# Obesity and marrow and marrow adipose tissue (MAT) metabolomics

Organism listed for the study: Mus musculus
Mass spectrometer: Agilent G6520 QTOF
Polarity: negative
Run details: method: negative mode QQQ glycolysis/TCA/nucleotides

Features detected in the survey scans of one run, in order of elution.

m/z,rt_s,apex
421.231,472,9.1e2
177.044,473,1.1e3
297.033,473,1.0e3
313.916,473,9.2e2
211.935,474,1.4e3
253.020,474,1.2e3
180.993,474,9.8e2
370.872,474,8.6e2
335.906,475,8.1e2
275.110,476,8.3e2
314.912,477,1.2e3
380.980,478,1.4e3
289.913,478,1.3e3
372.143,478,7.5e2
119.022,479,1.2e3
195.039,479,9.4e2
276.935,479,8.4e2
250.043,481,1.2e3
341.035,481,1.1e3
263.058,481,1.1e3
265.151,481,8.0e2
318.066,481,7.9e2
389.128,483,9.8e2
337.903,483,8.8e2
347.091,484,1.5e3
195.036,486,9.1e2
291.104,487,7.8e2
253.220,488,1.1e3
198.957,489,1.0e3
164.840,490,8.8e2
227.204,491,1.5e3
177.041,492,1.1e3
250.048,492,1.0e3
241.220,493,1.2e3
403.001,493,1.1e3
290.071,493,8.2e2
311.174,494,1.1e3
288.073,495,1.3e3
461.271,497,9.4e2
253.018,497,9.4e2
340.041,497,8.1e2
199.173,497,7.4e2
281.252,499,1.3e3
270.904,499,1.0e3
317.095,499,1.0e3
289.092,500,8.8e2
230.988,501,1.1e3
263.058,502,1.1e3
325.187,502,8.9e2
257.929,503,9.6e2
275.112,503,7.9e2
503.278,504,7.9e2
180.993,506,9.3e2
297.032,507,1.2e3
501.268,507,7.8e2
253.020,508,1.1e3
269.250,508,8.6e2
332.920,508,8.3e2
193.056,509,1.0e3
119.023,509,1.0e3
313.912,509,9.2e2
367.066,510,8.9e2
299.205,511,8.8e2
430.978,511,8.6e2
489.279,511,8.3e2
502.258,511,8.2e2
259.925,511,7.7e2
230.988,512,9.5e2
486.250,512,7.7e2
311.171,513,9.3e2
241.221,513,7.8e2
270.904,513,7.7e2
250.043,515,1.3e3
430.978,517,8.3e2
212.933,518,9.8e2
270.900,520,8.1e2
335.907,521,8.9e2
330.978,522,1.3e3
177.043,523,1.2e3
275.109,523,9.0e2
461.273,523,9.0e2
195.037,523,8.3e2
421.228,524,8.4e2
337.902,526,7.3e2
461.274,527,8.0e2
624.325,527,7.4e2
501.269,528,8.1e2
318.070,529,8.1e2
230.988,531,9.1e2
250.044,532,1.3e3
257.931,532,9.0e2
488.275,533,8.1e2
346.883,533,7.5e2
119.021,534,1.4e3
503.274,535,8.7e2
265.151,535,8.2e2
486.251,536,9.5e2
270.905,537,9.3e2
529.291,537,8.8e2
330.089,537,7.8e2
489.280,539,8.6e2
92.930,540,8.3e2
332.920,541,9.3e2
290.075,541,8.1e2
275.057,541,8.0e2
390.131,542,8.7e2
177.044,542,7.6e2
359.110,543,7.4e2
128.035,545,1.5e3
281.252,546,1.2e3
318.070,546,1.1e3
313.911,546,7.6e2
390.136,547,7.6e2
263.059,548,1.3e3
330.982,548,1.3e3
360.144,549,7.4e2
330.977,550,1.3e3
430.981,550,9.5e2
269.251,550,8.2e2
141.019,551,1.6e3
285.104,552,1.4e3
257.930,552,9.7e2
311.173,552,9.0e2
157.126,553,8.3e2
337.905,553,8.2e2
230.990,553,7.6e2
486.256,554,9.8e2
538.962,554,8.5e2
326.028,555,1.4e3
250.046,555,1.1e3
330.084,555,7.9e2
291.101,555,7.6e2
341.037,556,1.6e3
119.020,556,1.0e3
515.282,558,9.0e2
503.279,558,8.9e2
198.956,558,8.3e2
337.903,559,8.9e2
333.109,559,7.4e2
488.275,559,7.4e2
500.255,560,8.1e2
171.141,563,1.1e3
253.219,563,8.8e2
389.124,565,1.6e3
289.912,565,1.5e3
356.999,565,1.4e3
177.042,565,9.7e2
270.902,565,9.6e2
489.282,566,1.1e3
343.108,566,7.9e2
317.094,567,1.2e3
346.096,568,1.1e3
275.108,568,9.2e2
257.928,569,8.6e2
501.268,570,1.0e3
488.270,570,7.6e2
461.274,571,1.0e3
340.040,571,8.1e2
193.059,572,9.5e2
275.055,572,8.5e2
119.022,573,1.0e3
209.070,574,9.5e2
313.913,574,9.1e2
515.284,575,9.7e2
198.956,575,9.6e2
421.229,575,7.5e2
330.979,576,1.1e3
431.181,576,8.0e2
444.240,576,7.7e2
372.140,577,1.0e3
343.111,577,8.0e2
346.100,578,1.0e3
488.271,578,9.5e2
360.144,578,8.0e2
180.992,579,1.2e3
290.911,579,1.1e3
517.276,579,8.7e2
503.276,580,1.2e3
291.105,580,7.8e2
461.270,582,1.2e3
227.204,583,1.6e3
390.128,583,8.7e2
515.291,583,8.3e2
430.977,583,7.7e2
365.893,584,8.0e2
489.277,585,1.3e3
119.025,585,9.3e2
317.097,587,1.4e3
59.015,587,1.1e3
297.032,587,9.8e2
463.270,587,9.1e2
257.930,587,8.9e2
346.879,588,9.3e2
250.044,590,1.3e3
415.179,590,7.4e2
195.036,591,9.7e2
445.230,591,7.4e2
388.139,592,1.6e3
209.065,592,8.6e2
319.096,592,7.6e2
390.132,593,1.1e3
177.042,593,1.1e3
290.076,593,9.0e2
431.178,593,7.7e2
473.261,593,7.6e2
330.927,594,1.3e3
270.903,594,1.0e3
253.018,595,1.2e3
358.159,595,7.8e2
196.996,597,8.5e2
471.259,597,7.6e2
624.324,597,7.5e2
341.034,598,1.5e3
263.058,598,1.1e3
230.988,598,9.8e2
372.143,598,9.8e2
290.072,599,8.4e2
318.068,600,9.2e2
272.889,601,1.2e3
275.108,601,7.9e2
623.325,602,1.5e3
380.980,602,1.3e3
390.136,603,1.0e3
472.250,604,1.2e3
211.935,605,1.4e3
515.285,605,9.6e2
241.220,606,1.3e3
431.183,606,8.9e2
348.092,607,7.4e2
275.055,608,9.5e2
335.909,608,8.1e2
341.039,609,1.3e3
527.284,609,8.3e2
472.254,610,1.2e3
333.114,610,9.3e2
430.979,611,8.0e2
365.891,611,7.6e2
208.074,612,1.4e3
346.096,612,1.3e3
177.037,612,7.4e2
445.225,613,8.8e2
473.253,613,8.0e2
250.044,614,1.3e3
198.957,614,1.0e3
318.072,615,1.0e3
195.036,615,9.2e2
332.920,615,9.2e2
390.136,617,1.0e3
209.068,617,9.9e2
391.125,617,8.9e2
330.091,617,8.5e2
330.980,618,1.4e3
257.931,618,1.0e3
517.276,618,1.0e3
444.241,618,9.7e2
474.249,618,7.8e2
259.925,619,1.0e3
319.093,619,7.5e2
333.110,620,7.9e2
290.074,621,9.1e2
337.902,621,7.8e2
251.033,621,7.8e2
488.273,622,1.0e3
396.868,622,1.0e3
463.269,623,9.0e2
335.904,623,8.5e2
372.139,625,9.5e2
340.040,625,9.3e2
416.148,626,7.4e2
153.871,627,1.5e3
328.021,627,7.4e2
390.131,628,1.2e3
623.324,629,1.4e3
423.094,629,8.3e2
528.274,629,8.2e2
415.184,629,8.1e2
195.038,630,1.2e3
325.188,630,8.7e2
516.277,630,7.5e2
403.001,631,1.3e3
515.282,631,1.3e3
431.182,631,1.0e3
374.141,631,8.3e2
270.902,632,1.1e3
269.253,632,8.6e2
281.252,633,1.1e3
275.058,633,9.2e2
444.240,634,8.9e2
230.990,635,8.4e2
365.892,635,7.3e2
500.257,636,8.4e2
319.091,636,7.6e2
473.263,636,7.4e2
193.056,637,1.0e3
445.227,637,8.3e2
136.935,637,7.9e2
471.264,637,7.5e2
415.178,638,9.5e2
311.174,638,7.4e2
250.045,639,1.4e3
155.868,639,9.4e2
332.924,639,9.4e2
177.043,639,9.0e2
360.143,640,8.8e2
365.035,640,7.3e2
128.035,641,1.3e3
212.932,643,1.6e3
290.077,643,8.5e2
275.108,643,8.1e2
530.304,644,7.7e2
489.281,645,1.6e3
348.881,645,7.4e2
171.140,647,8.4e2
306.066,647,8.0e2
391.122,647,7.9e2
281.250,648,9.0e2
505.285,648,8.2e2
280.987,648,7.3e2
177.038,649,8.9e2
241.222,650,7.6e2
318.066,651,1.1e3
333.113,651,8.3e2
119.021,652,1.1e3
473.265,652,8.5e2
517.276,653,9.8e2
196.995,653,9.6e2
263.061,654,8.8e2
358.159,654,7.7e2
313.912,655,9.0e2
445.231,655,8.6e2
460.234,655,8.0e2
623.325,656,1.3e3
275.061,656,8.4e2
471.257,657,8.4e2
433.297,657,8.3e2
531.292,658,9.9e2
330.092,659,1.1e3
374.147,659,8.7e2
505.270,659,8.4e2
391.122,659,8.2e2
318.075,660,9.5e2
177.039,660,8.2e2
358.163,660,7.4e2
335.908,662,1.1e3
446.235,663,8.3e2
257.823,663,8.1e2
403.184,664,7.4e2
250.046,665,1.4e3
517.276,665,1.0e3
330.976,666,1.0e3
285.102,666,8.3e2
337.902,667,9.2e2
157.126,668,7.8e2
505.279,669,9.3e2
697.355,669,7.4e2
446.243,671,7.7e2
333.110,671,7.6e2
270.906,672,1.0e3
193.056,672,9.3e2
445.226,672,8.6e2
291.105,672,8.2e2
230.989,672,8.2e2
290.075,673,9.5e2
332.920,673,8.9e2
233.062,674,8.4e2
281.253,675,9.7e2
285.106,675,8.5e2
460.233,675,8.2e2
235.926,675,8.0e2
209.068,676,1.0e3
180.993,676,8.4e2
374.154,676,8.3e2
504.270,676,7.8e2
212.932,677,1.4e3
253.011,677,1.3e3
128.035,677,1.1e3
516.272,677,8.7e2
333.115,677,8.3e2
289.096,678,9.4e2
328.964,678,8.0e2
330.978,679,1.3e3
275.059,679,9.8e2
500.260,679,9.7e2
132.870,679,8.6e2
531.300,680,9.7e2
543.293,681,9.5e2
505.276,681,7.3e2
241.222,682,8.1e2
359.108,683,7.4e2
346.097,684,1.3e3
193.059,684,8.3e2
177.043,685,1.1e3
663.356,685,8.9e2
484.244,685,8.7e2
423.094,686,7.9e2
545.290,686,7.4e2
396.869,687,1.1e3
531.289,687,1.1e3
306.064,687,8.7e2
257.929,688,1.1e3
